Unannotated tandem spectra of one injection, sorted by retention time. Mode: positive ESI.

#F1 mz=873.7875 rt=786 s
195.037 9
574.491 17
575.505 66
576.508 100
599.497 15
599.519 13
600.507 57
602.522 23
813.440 30
856.745 45

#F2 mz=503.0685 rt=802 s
59.064 21
116.969 19
195.036 100
253.089 20
309.042 28
445.013 7
476.054 9
503.069 37

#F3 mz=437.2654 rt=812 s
59.064 76
116.969 10
195.036 100
232.982 5
256.960 69
272.908 25
316.901 5
332.928 11

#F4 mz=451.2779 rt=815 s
59.065 20
116.970 13
195.036 61
214.958 14
256.999 3
304.865 10
390.977 100
451.281 96

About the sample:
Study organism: Homo sapiens/Rattus norvegicus
Method: QTOF positive mode
Study: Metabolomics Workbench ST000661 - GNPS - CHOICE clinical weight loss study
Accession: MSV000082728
